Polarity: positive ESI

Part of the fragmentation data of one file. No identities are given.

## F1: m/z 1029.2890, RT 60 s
363.0700 2
381.0816 3
525.1176 4
543.1318 8
687.1816 2
705.1754 6
849.2324 1
867.2323 6
1029.2764 100

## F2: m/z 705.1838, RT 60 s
363.0690 3
381.0801 5
525.1170 4
543.1302 22
705.1754 100

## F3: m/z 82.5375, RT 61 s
55.0550 2
56.0501 3
62.0245 14
71.0295 100
80.0351 11

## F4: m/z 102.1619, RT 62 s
56.0501 100

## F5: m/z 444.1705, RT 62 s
56.0501 34
102.0552 100

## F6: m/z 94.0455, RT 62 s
62.0244 18
71.0299 100
80.0350 13
82.0145 2

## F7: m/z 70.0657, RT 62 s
68.0499 2
70.0656 100

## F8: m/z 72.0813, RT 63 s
53.0394 4
55.0550 100
56.0501 4
57.0581 24
72.0811 53

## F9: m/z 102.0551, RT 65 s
56.0501 100
102.0552 19

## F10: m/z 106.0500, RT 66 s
60.0453 100
61.0851 2
70.0294 3
88.0397 13

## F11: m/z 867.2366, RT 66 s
363.0676 2
381.0793 4
525.1262 4
543.1297 11
687.1792 1
705.1916 10
867.2327 100

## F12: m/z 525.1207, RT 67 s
363.0689 3
525.1172 100

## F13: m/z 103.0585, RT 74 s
56.0501 35
57.0536 100
60.0815 4
103.0589 25

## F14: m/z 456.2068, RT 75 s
69.0707 5
86.0965 100
132.1022 81

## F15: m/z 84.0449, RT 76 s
53.0031 1
56.0504 27
84.0449 100

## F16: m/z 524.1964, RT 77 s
85.0283 2
91.0545 10
95.0496 4
119.0491 21
123.0435 31
127.0385 2
136.0750 83
147.0435 14
165.0544 55
182.0817 100

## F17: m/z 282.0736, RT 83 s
56.0501 33
102.0552 100

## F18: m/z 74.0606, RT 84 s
56.0501 100
57.0344 48
74.0607 85

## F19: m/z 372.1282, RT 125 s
106.0652 100

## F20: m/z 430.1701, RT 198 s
106.0652 100

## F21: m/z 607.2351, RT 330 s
189.0514 24
190.0596 3
429.1531 2
430.1596 1
444.1746 3
445.1790 15
451.3004 1
607.2319 100

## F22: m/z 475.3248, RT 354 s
52.8148 3
475.3237 100

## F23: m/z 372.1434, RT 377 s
102.0553 3
123.0436 3
151.0382 100
271.0951 46

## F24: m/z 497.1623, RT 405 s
175.0360 1
185.0413 2
190.0590 10
191.0669 4
267.0838 1
329.0851 4
353.1209 3
435.1610 4
437.1398 3
497.1600 100

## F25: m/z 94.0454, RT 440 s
53.0394 3
62.0245 9
67.0548 7
71.0295 100
80.0351 12
82.0146 2

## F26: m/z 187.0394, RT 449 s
55.9350 3
144.0216 10
172.0165 100
173.0227 2
187.0392 31

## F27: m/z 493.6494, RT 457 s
102.0679 21
124.0803 14
131.0702 8
133.0855 100
155.0986 14
177.1124 52
199.1260 23
221.1370 30
243.1520 11
265.1655 8

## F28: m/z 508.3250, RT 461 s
124.0804 15
133.0855 100
155.0982 16
177.1124 54
199.1261 26
221.1366 36
243.1518 16
265.1649 9
478.2172 35
478.7136 18

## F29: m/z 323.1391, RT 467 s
144.0806 7
233.1077 2
262.1089 6
265.0966 2
279.1135 3
293.0931 3
294.0989 1
307.1057 33
308.1140 4
323.1375 100

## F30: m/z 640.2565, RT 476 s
74.0971 14
114.0884 2
140.0674 100
523.1817 5

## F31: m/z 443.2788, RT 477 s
85.0671 15
105.0724 6
133.1044 5
145.1045 20
157.1037 7
311.2018 5
329.2083 13
407.2548 23
425.2682 100
443.2795 8

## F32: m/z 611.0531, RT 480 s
133.0862 100
134.0886 6
155.0986 8
177.1108 53
199.1241 23
221.1372 32
243.1524 14
265.1658 7
309.1885 5
353.2164 6

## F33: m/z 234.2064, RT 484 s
56.0502 11
57.0708 8
58.0658 7
71.0862 5
74.0607 10
88.0758 23
118.0865 5
122.0809 7
186.1857 44
234.2052 100

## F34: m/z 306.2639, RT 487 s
57.0707 6
70.0656 21
71.0862 3
88.0764 9
102.0913 4
132.1022 8
146.1176 8
200.2017 17
244.2275 41
306.2602 100

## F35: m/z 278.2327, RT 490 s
56.0501 5
57.0707 5
58.0658 7
74.0606 4
86.0601 5
88.0764 25
132.1021 7
186.1854 35
230.2113 13
278.2306 100

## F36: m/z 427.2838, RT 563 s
57.0705 19
67.0548 23
85.0649 100
121.0283 9
143.0852 7
145.1011 12
157.1000 7
315.2302 7
409.2734 52
427.2805 54

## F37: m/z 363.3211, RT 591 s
58.0659 4
59.0738 4
118.0866 100

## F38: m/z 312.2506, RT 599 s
84.9601 1
312.2482 100

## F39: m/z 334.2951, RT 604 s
57.0705 9
70.0658 20
88.0759 19
102.0914 13
132.1022 3
146.1177 3
228.2329 44
272.2582 14
316.2850 3
334.2927 100

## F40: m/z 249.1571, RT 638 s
97.0283 1
249.1589 100

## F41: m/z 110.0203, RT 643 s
55.0550 2
77.9993 33
82.0659 9
87.0044 100
96.0093 5

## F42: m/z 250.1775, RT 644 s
58.0658 1
186.0075 1
191.0697 1
204.1026 1
208.9437 1
226.9569 1
229.0006 1
232.0981 1
250.1804 100

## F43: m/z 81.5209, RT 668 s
51.0237 3
53.0395 100
54.0348 12
55.0551 6
56.9654 4
63.0071 4
65.9942 10
67.0423 9
79.0548 41

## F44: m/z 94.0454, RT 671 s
53.0395 4
62.0245 14
65.0391 3
67.0548 8
71.0295 100
80.0351 13
82.0146 2
83.0385 3

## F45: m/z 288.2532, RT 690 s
56.0502 12
57.0708 16
71.0862 6
74.0607 27
88.0757 63
102.0550 4
120.0655 6
242.2484 23
270.2417 3
288.2516 100

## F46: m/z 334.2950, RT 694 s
56.0502 5
57.0708 5
58.0658 8
74.0607 5
86.0602 5
88.0757 30
132.1021 8
242.2484 29
286.2707 9
334.2930 100

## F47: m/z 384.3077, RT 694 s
384.3044 100
384.4116 1

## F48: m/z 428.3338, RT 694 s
121.0282 1
428.3376 100

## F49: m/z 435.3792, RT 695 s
58.0658 3
59.0736 3
118.0864 100

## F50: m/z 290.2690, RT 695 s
56.0502 12
57.0708 10
58.0658 7
71.0862 4
74.0607 11
88.0757 31
118.0865 7
122.0808 6
242.2485 37
290.2674 100

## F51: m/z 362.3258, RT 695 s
57.0708 9
70.0656 22
86.0965 3
88.0764 9
102.0913 5
132.1021 9
146.1175 8
256.2635 18
300.2893 37
362.3227 100

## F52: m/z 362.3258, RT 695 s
57.0708 9
70.0656 22
86.0965 3
88.0764 9
102.0913 5
132.1021 9
146.1175 8
256.2635 18
300.2893 37
362.3227 100

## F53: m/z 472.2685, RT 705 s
58.0658 100
119.0856 5

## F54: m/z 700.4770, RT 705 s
57.0705 3
60.0451 7
68.0501 3
69.0703 2
86.0603 3
212.2363 3
250.2517 8
268.2639 15
286.2708 100
287.2751 3

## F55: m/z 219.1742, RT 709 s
81.0704 2
105.0695 3
119.0861 5
121.1006 6
133.1017 4
145.1011 2
161.1315 5
202.1066 4
203.1435 26
219.1728 100

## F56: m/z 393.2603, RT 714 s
155.0107 1
393.2610 100

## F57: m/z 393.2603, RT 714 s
155.0107 1
393.2610 100

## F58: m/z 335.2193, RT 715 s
55.0551 1
67.0548 2
69.0702 1
79.0547 1
81.0705 2
91.0545 1
93.0699 1
95.0857 1
105.0704 1
335.2169 100

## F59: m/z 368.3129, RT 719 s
57.0704 1
60.0811 1
71.0863 1
81.0704 1
93.0701 1
95.0864 1
368.3159 100

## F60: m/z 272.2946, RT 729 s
57.0705 12
58.0659 20
62.0609 3
71.0858 5
72.0812 3
76.0759 8
81.0337 1
85.1016 2
254.2835 3
272.2928 100

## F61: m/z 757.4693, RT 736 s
111.0418 5
127.0369 4
155.0673 4
171.0617 3
184.0734 5
199.0937 4
243.1192 4
331.1723 3
419.2273 2
757.4656 100

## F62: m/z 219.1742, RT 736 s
81.0706 3
93.0701 2
107.0857 2
119.0860 6
121.1005 5
133.1018 4
161.1315 3
202.1071 4
203.1435 24
219.1728 100

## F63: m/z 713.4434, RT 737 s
111.0418 4
127.0369 4
155.0673 4
171.0618 3
199.0938 4
215.0879 2
243.1191 2
287.1447 3
375.2010 2
713.4349 100

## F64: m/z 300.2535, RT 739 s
55.0549 19
57.0705 17
67.0548 12
69.0703 22
74.0240 14
81.0705 14
83.0860 15
95.0856 15
118.0501 6
300.2503 100

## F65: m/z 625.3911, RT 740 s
83.0105 1
111.0419 4
127.0369 3
155.0675 2
171.0617 2
199.0939 3
215.0882 2
243.1194 1
287.1446 2
625.3972 100

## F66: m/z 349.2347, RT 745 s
57.0704 1
71.0863 1
349.2336 100

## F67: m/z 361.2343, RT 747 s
249.1106 1
361.2329 100

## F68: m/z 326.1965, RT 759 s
137.0085 18
153.0024 48
155.0181 24
171.0131 100
178.0349 5
194.0294 10
221.1026 9
237.0970 27
285.1666 5
303.1779 54

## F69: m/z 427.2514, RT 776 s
121.0286 30
197.0113 19
198.9900 21
210.9899 10
213.0065 25
214.9866 56
229.0006 68
232.9958 10
247.0125 9
427.2469 100

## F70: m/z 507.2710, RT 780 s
133.1014 1
359.1837 1
507.2681 100

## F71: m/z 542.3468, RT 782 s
58.0658 100

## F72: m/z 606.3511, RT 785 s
73.0472 10
77.0062 50
89.0599 13
95.0161 61
118.0318 14
145.0680 18
147.0467 100
191.0720 28
239.0935 10
409.2268 12

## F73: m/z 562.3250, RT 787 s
77.0061 72
89.0598 13
95.0160 82
118.0317 19
145.0679 44
147.0467 100
189.0935 23
191.0720 18
235.1013 14
365.1989 25

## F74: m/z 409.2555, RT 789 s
57.0708 1
81.0704 1
95.0855 1
409.2581 100

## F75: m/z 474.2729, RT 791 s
73.0472 8
77.0061 64
89.0599 21
91.0578 7
95.0160 75
118.0317 17
145.0679 30
147.0466 36
189.0934 100
277.1461 81

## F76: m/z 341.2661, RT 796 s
57.0703 1
69.0342 1
85.0285 2
97.0283 1
100.1121 1
127.0388 1
145.0499 2
341.2639 100

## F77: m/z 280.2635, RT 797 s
55.0550 78
67.0547 74
69.0706 88
81.0703 100
83.0857 63
95.0862 97
109.1010 54
245.2258 51
263.2350 70
280.2618 82

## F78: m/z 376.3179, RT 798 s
56.0501 1
57.0704 1
58.0658 1
71.0863 1
89.0607 1
116.0706 1
130.8825 1
149.0234 1
316.3329 1
376.3212 100

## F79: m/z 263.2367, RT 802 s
55.0551 17
67.0547 84
79.0547 19
81.0704 100
93.0701 21
95.0855 81
109.1012 42
123.1172 18
245.2263 32
263.2354 82

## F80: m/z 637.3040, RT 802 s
57.0707 63
83.0498 60
91.0544 11
147.1159 39
239.0474 10
337.0220 61
393.0828 18
525.1738 21
581.2461 100
637.2987 54

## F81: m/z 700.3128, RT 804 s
55.0548 2
57.0704 5
71.0863 3
105.0009 4
119.0858 2
659.2891 100
700.3171 12

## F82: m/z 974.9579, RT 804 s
337.0230 26
393.0838 13
525.1739 22
581.2455 40
582.2441 12
637.2977 82
638.3058 29
659.2888 100
660.2857 32
700.3167 17

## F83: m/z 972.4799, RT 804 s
147.1172 11
239.0453 5
337.0233 30
393.0838 17
469.1148 10
525.1849 28
581.2451 49
582.2439 8
637.2968 100
638.3052 20

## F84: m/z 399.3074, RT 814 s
69.0702 1
71.0857 1
73.0289 1
81.0704 1
95.0855 1
105.0694 1
109.1012 1
149.0233 1
296.2929 1
399.3062 100

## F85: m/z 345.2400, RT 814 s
57.0703 1
88.0757 1
89.0599 1
345.2385 100

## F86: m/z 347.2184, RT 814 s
319.2231 1
347.2183 100

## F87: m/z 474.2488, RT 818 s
59.9908 25
72.0811 3
88.0217 69
116.0527 100
148.0239 9
418.1882 3
474.2446 14

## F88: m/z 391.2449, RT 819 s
149.0233 1
363.2474 2
391.2422 100

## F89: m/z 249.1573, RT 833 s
249.1589 100

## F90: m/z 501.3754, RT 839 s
57.0703 1
89.0599 1
305.1549 1
501.3710 100

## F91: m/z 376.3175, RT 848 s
57.0708 1
376.3143 100

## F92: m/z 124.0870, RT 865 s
69.0706 1
83.0607 7
124.0867 100

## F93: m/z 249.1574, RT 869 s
69.0401 1
249.1585 100

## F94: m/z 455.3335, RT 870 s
89.0599 1
133.0856 1
455.3371 100

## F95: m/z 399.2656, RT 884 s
53.0395 10
95.0495 7
105.0450 3
175.0143 100
216.0427 4

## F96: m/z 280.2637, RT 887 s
55.0549 76
67.0549 73
69.0703 87
81.0706 100
83.0860 64
95.0857 99
109.1014 59
245.2260 58
263.2354 83
280.2620 91

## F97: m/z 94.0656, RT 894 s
53.0394 2
67.0547 2
70.9131 1
94.0657 100

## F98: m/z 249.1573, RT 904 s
51.9952 1
95.0855 1
110.8800 1
121.0512 2
124.0384 2
208.0300 1
226.0419 1
249.1588 100

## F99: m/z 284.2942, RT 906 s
55.0548 1
57.0705 7
69.0703 1
71.0862 2
72.0446 4
85.1014 1
102.0914 3
116.1074 3
130.1232 1
284.2921 100

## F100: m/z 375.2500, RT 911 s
347.2541 1
375.2502 100

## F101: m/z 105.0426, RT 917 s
58.0659 10
59.0690 6
60.0817 100
61.0848 69
62.0435 2
79.0547 3

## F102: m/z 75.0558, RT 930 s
58.0294 100
59.0690 2
60.0772 2

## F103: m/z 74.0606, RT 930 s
56.0501 25
57.0707 100
58.0657 77
59.0737 80

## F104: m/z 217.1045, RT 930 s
97.0283 1
124.0397 1
148.0873 1
217.1041 100

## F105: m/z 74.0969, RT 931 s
56.0501 1
57.0708 2
58.0658 3
59.0738 3
74.0970 100

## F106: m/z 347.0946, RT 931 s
185.0415 2
347.0955 100

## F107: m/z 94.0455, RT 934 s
62.0244 25
71.0299 100
80.0348 11
82.0143 5
83.0382 4

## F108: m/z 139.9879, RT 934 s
57.9354 21
58.0661 2
74.0968 100
96.0786 13
98.9618 3
114.0894 15
116.9722 56

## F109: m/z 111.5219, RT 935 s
78.9993 10
79.9968 4
88.0043 100
89.0024 40
97.0100 30
98.0072 15

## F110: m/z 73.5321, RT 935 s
55.0552 3
56.0501 100
57.0344 43
58.0657 3
59.0737 4
70.0657 2

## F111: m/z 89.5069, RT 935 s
55.4281 12
71.3159 23
72.0812 100
72.9378 21
87.0046 50

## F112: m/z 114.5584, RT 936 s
59.0500 2
72.9378 100
73.9381 3
87.0446 3
90.9483 19
96.0808 2
97.0844 4

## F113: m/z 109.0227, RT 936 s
72.9378 3
77.0017 15
77.9994 37
81.0337 3
86.0065 37
87.0045 100
96.0094 7

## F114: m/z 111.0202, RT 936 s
77.9995 5
78.9994 11
87.0046 17
88.0045 100
89.0027 6
97.0093 31
99.0137 4
106.0145 2
111.0197 3

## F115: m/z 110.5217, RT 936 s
72.9378 4
77.9994 32
87.0045 100
88.0044 23
90.9483 2
96.0094 7
97.0101 5

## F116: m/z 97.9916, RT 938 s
56.9655 100
70.0657 15
72.9378 18

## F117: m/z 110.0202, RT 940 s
72.9378 3
77.9995 38
87.0046 100
88.0044 3
96.0093 7

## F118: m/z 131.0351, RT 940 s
53.9593 21
68.9527 43
71.9298 67
85.0075 70
89.9400 100
107.9506 34
